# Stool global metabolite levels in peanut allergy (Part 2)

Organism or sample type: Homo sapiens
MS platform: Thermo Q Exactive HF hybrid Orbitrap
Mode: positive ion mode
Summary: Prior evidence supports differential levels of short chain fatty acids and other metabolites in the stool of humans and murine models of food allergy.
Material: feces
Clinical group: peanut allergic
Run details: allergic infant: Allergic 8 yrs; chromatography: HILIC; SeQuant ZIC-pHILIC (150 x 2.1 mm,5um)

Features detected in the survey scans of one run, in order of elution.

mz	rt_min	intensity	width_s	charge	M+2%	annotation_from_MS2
146.1176	6.84	1.7e7	16	1	-
141.0954	6.84	2.6e6	5	-	-
162.0763	6.84	8.6e5	33	-	-
204.1230	6.84	7.6e5	24	-	-
188.0742	6.86	8.6e5	17	-	-
335.1321	6.86	7.4e5	16	-	-
222.1489	6.92	9.4e6	20	1	-	C13H20NO2+
262.1641	6.92	1.8e6	11	-	-	C12H24NO5+
142.0632	6.94	5.6e6	22	1	-
141.0957	6.94	4.7e6	18	1	-
96.0686	6.94	7.7e5	17	-	-
144.1020	6.97	1.8e6	22	-	-
141.0831	6.97	8.3e5	14	-	-
141.0659	7.00	1.1e9	22	1	-
237.1604	7.00	2.1e6	13	1	-	C13H21N2O2+
166.1259	7.00	1.1e6	13	-	-
330.1549	7.00	9.1e5	14	-	-
237.1596	7.03	1.8e6	24	1	-	C13H21N2O2+
138.0550	7.03	1.6e6	19	-	-
166.0476	7.03	1.4e6	11	-	-
285.1431	7.03	1.0e6	19	1	-
217.1186	7.03	9.6e5	29	-	-	C9H17N2O4+
95.0608	7.03	8.9e5	23	-	-
141.4651	7.03	8.7e5	21	-	-
166.0863	7.05	3.4e8	19	1	-
174.1126	7.05	8.7e6	20	1	-	C8H16NO3+
140.6683	7.05	9.4e5	18	-	-
129.1049	7.05	8.1e5	14	-	-
96.0687	7.05	8.1e5	5	-	-
234.1332	7.05	8.0e5	33	-	-
410.2197	7.05	8.0e5	19	-	-
120.0810	7.08	4.3e7	19	1	-
141.0365	7.08	2.4e6	5	-	-
166.1245	7.08	1.4e6	9	-	-
103.0547	7.08	1.1e6	19	-	-
330.1560	7.08	8.5e5	8	-	-
164.0740	7.10	2.8e7	19	-	-
265.1546	7.10	2.0e7	18	1	-	C14H21N2O3+
176.1136	7.10	1.2e7	16	-	-
302.1239	7.10	4.4e6	13	1	-
266.1568	7.10	1.1e6	21	-	-
285.1454	7.10	9.8e5	22	-	-
187.1080	7.10	8.2e5	19	-	-
134.0814	7.10	8.1e5	29	-	-
302.1251	7.13	5.3e6	15	1	-
250.1285	7.13	2.9e6	18	1	-	C10H20NO6+
215.1030	7.13	1.2e6	30	-	-	C9H15N2O4+
230.1028	7.16	7.6e5	15	-	-
137.0459	7.21	1.2e8	19	1	-
182.1025	7.21	7.6e6	19	-	-
262.1651	7.21	3.2e6	13	1	-	C12H24NO5+
159.0280	7.21	3.0e6	19	-	-
165.0761	7.21	1.8e6	28	-	-
192.1232	7.21	1.3e6	16	-	-	C8H18NO4+
138.0431	7.21	9.8e5	16	-	-
187.0580	7.21	7.8e5	33	-	-
158.0927	7.23	1.4e6	27	-	-
174.0764	7.23	1.0e6	22	-	-
266.1387	7.25	2.4e7	17	1	-
185.0923	7.27	8.8e6	16	1	-
183.0768	7.27	2.5e6	17	1	-
155.0454	7.27	9.7e5	15	-	-
210.0765	7.27	9.5e5	20	-	-
211.1081	7.34	3.9e6	15	-	-
167.0375	7.34	3.3e6	14	-	-
296.1496	7.34	2.8e6	12	1	-	C15H22NO5+
212.0953	7.36	5.8e6	20	-	-
235.1808	7.36	5.2e6	24	1	-
214.1189	7.36	3.3e6	29	1	6	C9H16N3O3+
132.0662	7.36	1.2e6	13	-	-
252.1231	7.41	1.1e8	20	1	-
391.1847	7.41	1.6e6	21	1	-
137.0270	7.43	3.8e7	17	1	2
119.0165	7.43	3.5e6	13	-	-
226.1078	7.43	9.1e5	14	1	-
241.1550	7.43	7.6e5	17	1	-
391.1876	7.46	1.3e6	17	1	-
234.1337	7.46	8.2e5	21	-	-
132.0743	7.51	1.8e6	6	-	-
268.1221	7.51	1.4e6	12	1	-
268.1199	7.51	1.3e6	13	1	-
238.1075	7.54	4.3e7	17	1	-
208.1335	7.54	1.4e7	17	1	-	C12H18NO2+
140.0708	7.54	8.5e6	17	1	-
217.0968	7.54	8.4e5	15	-	-
210.1127	7.56	7.5e6	14	1	-
200.1032	7.56	5.0e6	12	1	-	C8H14N3O3+
132.1287	7.56	1.8e6	14	1	-
186.0768	7.56	1.4e6	26	1	-
173.1289	7.56	1.2e6	19	-	-
217.0979	7.56	9.4e5	17	-	-
186.0874	7.59	6.0e7	16	1	-
168.0658	7.59	2.8e6	17	1	-
198.0877	7.59	2.2e6	16	1	-
295.1205	7.59	1.4e6	21	1	-
228.1230	7.59	8.8e5	28	1	-
132.1021	7.61	6.1e8	22	1	-
228.1238	7.61	9.4e5	16	1	-
294.1183	7.64	3.8e7	16	1	1
276.1078	7.64	5.2e6	16	1	-	C11H18NO7+
378.2467	7.64	1.0e6	16	1	-
247.1549	7.64	8.4e5	16	1	-
378.2506	7.64	8.1e5	16	1	-
138.0551	7.64	7.8e5	19	-	-
132.0746	7.67	2.8e6	23	-	-
316.1013	7.67	1.8e6	18	1	-	C11H19NNaO8+
133.0993	7.67	1.4e6	16	-	-
302.1946	7.67	9.9e5	15	-	-
144.1020	7.69	3.9e7	19	1	-
425.2112	7.69	2.7e6	15	1	-
316.0991	7.69	1.8e6	19	1	-	C11H19NNaO8+
302.1975	7.69	9.6e5	18	-	-
247.1531	7.69	8.5e5	17	1	-
162.1127	7.72	4.9e6	18	1	-
132.1292	7.72	2.9e6	16	3	-
169.0975	7.72	1.9e6	25	-	-
160.0971	7.72	1.6e6	15	-	-
322.1997	7.72	1.1e6	18	1	-
141.0958	7.75	1.3e6	10	-	-
130.0502	7.78	2.6e6	15	-	-
215.1029	7.78	2.0e6	23	-	-	C9H15N2O4+
141.0353	7.78	1.5e6	12	-	-
322.2021	7.78	1.4e6	9	1	-
182.0927	7.78	1.1e6	16	1	-
141.0659	7.81	3.2e8	15	1	-
208.0605	7.81	5.5e7	18	1	-
123.0556	7.81	2.3e7	14	1	-
146.0813	7.81	4.8e6	12	1	-
162.0552	7.81	4.4e6	14	1	-
142.0633	7.81	1.3e6	16	-	-
255.1438	7.81	9.7e5	17	-	-
188.0920	7.81	9.2e5	49	-	-	C8H14NO4+
230.0415	7.81	8.4e5	21	-	-
174.1126	7.83	2.3e7	17	1	-
201.0871	7.83	4.2e6	17	1	-	C8H13N2O4+
132.1301	7.83	1.4e6	7	-	-
220.1182	7.83	1.4e6	32	1	-	C9H18NO5+
223.1440	7.83	1.3e6	37	-	-	C12H19N2O2+
255.1460	7.83	1.1e6	16	-	-
162.0763	7.83	1.1e6	18	-	-
141.0365	7.83	1.0e6	15	-	-
269.0890	7.83	8.8e5	20	1	-
230.0433	7.83	8.0e5	20	1	-
171.0766	7.87	1.5e7	15	1	-
215.1033	7.89	1.0e6	7	-	-
182.0930	7.89	9.4e5	14	-	-
173.0924	7.92	3.8e6	13	1	-
269.0866	7.92	9.4e5	18	-	-
159.0767	7.94	3.0e6	14	-	-
154.0502	7.94	1.2e6	21	-	-
204.0870	7.94	7.9e5	17	-	-
196.0970	8.02	1.3e8	18	1	-
86.0971	8.02	5.6e7	19	1	-
339.1560	8.02	2.6e6	34	1	-
189.0874	8.02	1.3e6	15	1	-
134.1087	8.02	7.5e5	18	-	-
139.1192	8.04	1.8e7	17	-	-
339.1538	8.04	2.5e6	32	1	-
92.1109	8.04	1.3e6	16	-	-
198.0763	8.04	1.2e6	10	1	-	C9H12NO4+
69.0707	8.04	9.4e5	17	-	-
132.1296	8.06	2.3e6	5	3	-
132.0751	8.06	2.2e6	11	-	-
297.1796	8.06	1.7e6	19	1	-
297.1818	8.09	1.6e6	20	1	-
187.1080	8.09	1.5e6	27	1	-	C8H15N2O3+
132.1299	8.11	2.2e6	10	3	-
180.1022	8.11	2.1e6	18	-	-	C10H14NO2+
187.1082	8.11	1.3e6	25	1	-	C8H15N2O3+
246.1344	8.11	8.8e5	15	-	-
223.1447	8.13	1.2e6	22	1	-
198.0762	8.13	7.6e5	7	-	-	C9H12NO4+
130.0866	8.16	3.4e6	30	1	-
226.1074	8.16	1.1e6	28	1	-	C11H16NO4+
150.0250	8.18	1.1e6	7	-	-
150.0915	8.20	1.2e6	7	-	-
150.0585	8.23	2.8e8	16	1	5
139.0503	8.23	5.5e7	16	1	-
182.0815	8.23	8.9e6	13	1	-
118.0866	8.23	7.7e6	16	1	-
161.0923	8.23	5.6e6	15	-	-
147.0648	8.23	7.9e5	16	-	-
133.0320	8.25	2.1e7	15	1	2
88.0764	8.25	2.1e7	16	1	-
156.0722	8.25	1.9e7	16	-	-
174.1239	8.25	1.1e7	15	1	2
104.0534	8.25	6.0e6	13	-	-
205.0974	8.28	3.8e7	18	1	-
160.0970	8.28	7.8e6	16	1	3
114.0555	8.28	1.3e6	16	-	-
151.0581	8.28	1.1e6	15	-	-
188.0709	8.30	6.7e6	15	1	-
150.0923	8.33	1.0e6	15	-	-
170.0815	8.38	5.7e6	18	1	-
168.0659	8.38	2.8e6	14	1	-
309.1811	8.38	2.0e6	12	1	-
209.0641	8.38	1.4e6	10	-	-
175.0794	8.38	8.9e5	18	2	-
265.1294	8.38	8.0e5	10	2	-
157.0611	8.40	6.1e6	12	1	-
